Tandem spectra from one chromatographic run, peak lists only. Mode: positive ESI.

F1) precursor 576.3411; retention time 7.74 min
89.060 (49), 103.076 (999), 104.079 (91), 147.101 (288), 181.071 (58), 207.087 (133), 208.088 (42), 239.095 (141), 240.095 (68), 251.113 (94)

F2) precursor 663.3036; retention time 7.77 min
89.060 (149), 103.076 (621), 133.086 (90), 147.101 (158), 239.095 (300), 281.050 (64), 283.029 (66), 299.061 (999), 300.062 (287), 301.059 (110)

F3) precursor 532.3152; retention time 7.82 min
103.076 (999), 104.079 (54), 147.101 (311), 163.060 (37), 181.071 (110), 207.087 (206), 208.088 (37), 239.095 (183), 240.096 (39), 251.113 (63)

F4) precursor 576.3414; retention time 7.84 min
89.060 (102), 103.076 (999), 133.086 (67), 147.101 (257), 181.071 (70), 207.087 (142), 239.095 (198), 251.113 (100), 299.061 (76), 309.278 (79)

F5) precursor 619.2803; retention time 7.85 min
89.060 (120), 103.076 (488), 133.086 (63), 147.101 (120), 239.095 (286), 281.050 (60), 283.029 (65), 299.061 (999), 300.062 (300), 301.059 (103)

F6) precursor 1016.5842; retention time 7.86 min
89.060 (36), 103.076 (999), 104.079 (47), 147.047 (55), 147.101 (283), 181.071 (66), 207.086 (102), 225.043 (80), 251.113 (61)

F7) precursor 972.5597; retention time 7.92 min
89.060 (32), 103.076 (999), 104.079 (44), 147.047 (47), 147.101 (293), 181.071 (64), 207.087 (101), 225.043 (77), 251.113 (70), 972.552 (37)

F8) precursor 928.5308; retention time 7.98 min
89.060 (32), 103.076 (999), 104.079 (47), 147.047 (34), 147.101 (297), 181.071 (70), 207.087 (107), 225.043 (65), 251.113 (72)

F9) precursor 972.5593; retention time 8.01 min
89.060 (51), 91.058 (39), 103.076 (999), 104.079 (47), 147.047 (55), 147.101 (258), 181.071 (45), 207.087 (46), 225.043 (112), 311.098 (68)

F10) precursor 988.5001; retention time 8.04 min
89.060 (77), 91.058 (134), 103.076 (999), 107.053 (119), 147.101 (197), 285.010 (62), 359.028 (109), 371.065 (553), 372.066 (200), 383.065 (67)

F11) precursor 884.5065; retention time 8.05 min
89.060 (35), 103.076 (999), 104.079 (49), 147.047 (32), 147.102 (298), 155.070 (31), 181.071 (67), 207.087 (102), 225.043 (69), 251.113 (70)

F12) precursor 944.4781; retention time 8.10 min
89.060 (79), 91.058 (123), 103.076 (999), 104.079 (57), 107.053 (110), 147.102 (233), 285.009 (62), 359.028 (111), 371.065 (531), 372.065 (181)

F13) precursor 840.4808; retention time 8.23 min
89.060 (82), 91.058 (60), 103.076 (999), 104.079 (56), 133.086 (48), 147.049 (42), 147.102 (219), 207.087 (47), 225.043 (108), 311.098 (73)

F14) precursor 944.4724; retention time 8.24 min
89.061 (91), 91.058 (124), 95.016 (70), 103.076 (999), 107.053 (82), 147.101 (220), 270.315 (98), 359.028 (89), 371.064 (484), 372.065 (166)

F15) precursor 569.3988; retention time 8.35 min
89.060 (48), 91.058 (21), 95.016 (33), 103.076 (218), 133.086 (33), 147.047 (25), 147.102 (46), 453.308 (57), 454.311 (20), 569.398 (999)

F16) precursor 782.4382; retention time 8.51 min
89.060 (83), 91.058 (59), 103.076 (999), 133.086 (49), 147.047 (96), 147.101 (269), 225.043 (292), 226.043 (53), 237.079 (58), 782.438 (80)

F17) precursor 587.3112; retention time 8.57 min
89.060 (89), 91.058 (53), 95.016 (85), 103.076 (999), 147.047 (109), 147.102 (153), 225.043 (83), 237.079 (261), 238.084 (59), 249.079 (69)

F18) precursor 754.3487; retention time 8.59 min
91.058 (477), 103.076 (472), 147.102 (141), 285.009 (434), 286.010 (115), 303.020 (82), 355.070 (999), 356.070 (370), 357.068 (125), 373.080 (162)

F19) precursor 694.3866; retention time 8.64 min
89.061 (51), 91.058 (70), 103.076 (999), 147.047 (88), 147.101 (295), 207.087 (50), 225.043 (239), 237.079 (93), 255.089 (50), 694.385 (64)

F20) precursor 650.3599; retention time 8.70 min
89.060 (41), 91.058 (57), 103.076 (999), 104.079 (55), 147.101 (251), 207.087 (68), 225.043 (200), 237.079 (115), 255.090 (47), 281.105 (48)

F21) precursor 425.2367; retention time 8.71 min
103.076 (999), 104.079 (62), 147.101 (132), 163.060 (55), 167.055 (70), 169.035 (31), 181.071 (222), 207.087 (124)

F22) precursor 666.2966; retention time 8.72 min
91.058 (523), 103.076 (480), 147.101 (135), 285.009 (441), 309.278 (731), 310.282 (157), 355.069 (999), 356.070 (394), 357.068 (148), 373.080 (186)

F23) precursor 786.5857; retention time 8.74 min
89.060 (207), 103.076 (271), 133.086 (127), 147.101 (53), 171.138 (115), 172.141 (46), 227.200 (111), 228.204 (58), 311.294 (999), 312.297 (228)

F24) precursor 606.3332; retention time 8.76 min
91.058 (70), 103.076 (999), 104.079 (53), 147.101 (325), 181.071 (55), 207.087 (85), 225.043 (179), 237.079 (132), 255.089 (65), 281.105 (67)

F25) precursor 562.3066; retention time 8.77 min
91.058 (36), 103.076 (999), 104.079 (58), 147.101 (234), 181.071 (53), 207.087 (47), 225.043 (115), 237.079 (153), 251.113 (59), 255.089 (96)

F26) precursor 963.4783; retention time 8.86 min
87.045 (18), 89.060 (39), 95.016 (27), 103.076 (370), 104.079 (23), 133.086 (18), 147.047 (27), 147.101 (79), 225.043 (17), 963.480 (999)

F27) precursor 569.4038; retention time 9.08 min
89.060 (34), 91.059 (9), 95.016 (13), 103.076 (115), 133.086 (16), 147.047 (15), 147.102 (27), 225.044 (11), 299.066 (10), 569.402 (999)

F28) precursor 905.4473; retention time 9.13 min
87.044 (15), 89.060 (39), 95.016 (21), 103.076 (312), 104.079 (23), 133.086 (24), 147.047 (19), 147.101 (70), 225.042 (12), 905.441 (999)

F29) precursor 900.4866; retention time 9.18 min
89.060 (109), 103.076 (999), 147.047 (78), 147.101 (282), 167.055 (152), 171.138 (118), 199.169 (215), 227.200 (230), 255.232 (106), 299.061 (178)

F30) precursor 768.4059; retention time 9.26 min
103.076 (999), 147.047 (85), 147.101 (272), 167.055 (139), 199.169 (70), 225.043 (54), 227.200 (71), 237.079 (60), 299.061 (151), 768.405 (47)

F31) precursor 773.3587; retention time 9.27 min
89.060 (29), 91.058 (13), 95.016 (26), 103.076 (263), 104.079 (18), 133.086 (17), 147.047 (29), 147.101 (63), 225.043 (16), 773.361 (999)

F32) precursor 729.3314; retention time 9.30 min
89.060 (20), 91.058 (9), 95.016 (12), 103.076 (144), 104.079 (11), 133.086 (10), 147.047 (13), 147.102 (33), 225.043 (8), 729.334 (999)

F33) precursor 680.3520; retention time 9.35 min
103.076 (999), 147.101 (314), 167.055 (115), 199.169 (52), 207.087 (71), 225.043 (54), 227.200 (55), 237.079 (99), 299.061 (100), 311.097 (74)

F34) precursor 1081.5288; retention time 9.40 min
87.045 (16), 89.060 (31), 95.016 (23), 103.076 (345), 104.079 (29), 133.086 (14), 147.047 (18), 147.101 (78), 225.043 (15), 1081.525 (999)

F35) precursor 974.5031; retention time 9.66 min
89.060 (90), 91.058 (59), 103.076 (999), 133.086 (50), 147.047 (81), 147.101 (268), 167.055 (87), 239.095 (184), 299.061 (110), 974.501 (52)

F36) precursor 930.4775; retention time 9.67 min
89.060 (81), 91.058 (69), 95.016 (48), 103.076 (999), 104.079 (44), 147.047 (88), 147.102 (231), 167.055 (83), 239.095 (165), 299.061 (104)

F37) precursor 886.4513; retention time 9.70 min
89.060 (63), 91.058 (58), 103.076 (999), 104.079 (47), 147.047 (92), 147.101 (252), 167.055 (73), 239.095 (148), 299.061 (98), 886.447 (44)

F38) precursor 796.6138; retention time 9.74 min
89.060 (113), 103.076 (999), 147.047 (79), 147.101 (242), 171.138 (168), 227.200 (922), 228.204 (127), 255.231 (81), 283.263 (153), 299.061 (74)

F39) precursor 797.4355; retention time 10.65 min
89.061 (113), 91.059 (50), 95.017 (61), 103.076 (999), 104.080 (49), 133.088 (56), 147.047 (58), 147.101 (212), 225.043 (66), 299.063 (57)

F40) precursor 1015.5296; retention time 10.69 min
87.045 (44), 89.060 (102), 91.059 (40), 95.017 (54), 103.076 (999), 104.080 (46), 133.088 (49), 147.049 (42), 147.101 (199), 225.043 (50)

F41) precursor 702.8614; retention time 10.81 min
90.978 (378), 103.076 (50), 158.964 (488), 226.951 (999), 227.955 (40), 294.938 (51), 362.926 (205), 430.913 (57)

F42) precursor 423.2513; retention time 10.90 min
116.972 (416), 158.997 (322), 173.013 (536), 174.990 (768), 177.005 (491), 189.006 (950), 203.021 (433), 359.209 (999), 360.217 (297), 377.220 (789)

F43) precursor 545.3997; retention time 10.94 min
200.237 (999), 201.240 (187), 270.315 (318), 271.324 (73)

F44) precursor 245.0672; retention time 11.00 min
114.092 (733), 124.087 (519), 155.070 (139), 157.088 (134), 181.046 (139), 198.222 (176), 208.883 (394), 226.893 (999), 235.896 (136), 245.067 (295)

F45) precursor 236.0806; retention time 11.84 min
155.070 (154), 173.083 (96), 183.915 (175), 201.922 (261), 203.938 (208), 213.922 (999), 218.114 (75), 219.933 (153), 231.937 (190), 236.080 (167)

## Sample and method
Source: Homo sapiens
Instrument: Q Exactive
Study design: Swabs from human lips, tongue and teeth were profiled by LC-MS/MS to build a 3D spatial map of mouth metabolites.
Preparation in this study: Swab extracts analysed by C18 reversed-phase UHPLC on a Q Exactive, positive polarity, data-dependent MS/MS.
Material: mouth swab
Method: C18 RP-UHPLC, Q Exactive, positive mode
Dataset: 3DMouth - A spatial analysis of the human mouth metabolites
